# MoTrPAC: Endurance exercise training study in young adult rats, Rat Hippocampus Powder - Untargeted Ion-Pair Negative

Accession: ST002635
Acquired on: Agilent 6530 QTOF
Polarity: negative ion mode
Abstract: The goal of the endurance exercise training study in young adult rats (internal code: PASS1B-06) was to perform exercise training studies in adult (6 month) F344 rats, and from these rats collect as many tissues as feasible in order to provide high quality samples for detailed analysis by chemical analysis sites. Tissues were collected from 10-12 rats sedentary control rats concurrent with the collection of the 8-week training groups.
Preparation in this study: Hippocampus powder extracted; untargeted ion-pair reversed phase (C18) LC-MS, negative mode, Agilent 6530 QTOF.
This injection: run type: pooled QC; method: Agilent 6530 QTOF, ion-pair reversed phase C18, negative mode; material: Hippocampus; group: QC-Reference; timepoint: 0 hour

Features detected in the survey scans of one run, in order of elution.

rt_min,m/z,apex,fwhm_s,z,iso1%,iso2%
14.35,1113.034,1.5e3,7,-,-,-
14.35,1194.058,1.4e3,16,-,-,-
14.35,1092.050,1.3e3,15,-,-,-
14.35,954.041,1.1e3,7,-,-,-
14.35,932.018,9.2e2,6,-,-,-
14.35,999.050,9.0e2,8,-,-,-
14.35,969.034,8.5e2,10,-,-,-
14.35,497.309,6.8e2,6,-,-,-
14.35,870.051,6.7e2,6,-,-,-
14.37,544.280,2.0e3,16,-,-,-
14.37,1132.061,2.0e3,21,-,-,-
14.37,496.313,2.0e3,14,-,-,-
14.37,1144.065,1.9e3,15,-,-,-
14.37,1147.043,1.8e3,30,1,90,-
14.37,1198.069,1.8e3,7,-,-,-
14.37,1158.063,1.7e3,9,-,-,-
14.37,1116.055,1.7e3,16,-,-,-
14.37,1164.070,1.7e3,15,-,-,-
14.37,1058.054,1.6e3,14,-,-,-
14.37,1118.061,1.6e3,16,-,-,-
14.37,1100.051,1.6e3,19,-,-,-
14.37,1066.052,1.5e3,14,-,-,-
14.37,1018.051,1.5e3,9,-,-,-
14.37,1046.047,1.4e3,5,-,-,-
14.37,1129.047,1.4e3,7,1,106,-
14.37,1057.039,1.4e3,9,-,-,-
14.37,498.297,1.4e3,7,-,-,-
14.37,1078.060,1.4e3,21,-,-,-
14.37,1042.050,1.3e3,25,-,-,-
14.37,1000.039,1.3e3,8,-,-,-
14.37,1002.049,1.2e3,14,-,-,-
14.37,986.039,1.2e3,10,-,-,-
14.37,997.012,1.1e3,5,-,-,-
14.37,934.025,1.1e3,5,-,-,-
14.37,938.041,1.0e3,7,-,-,-
14.37,327.197,9.6e2,7,-,-,-
14.37,870.033,9.1e2,11,-,-,-
14.37,727.593,7.8e2,7,-,-,-
14.38,1153.046,2.0e3,12,-,-,-
14.38,1108.062,2.0e3,25,-,-,-
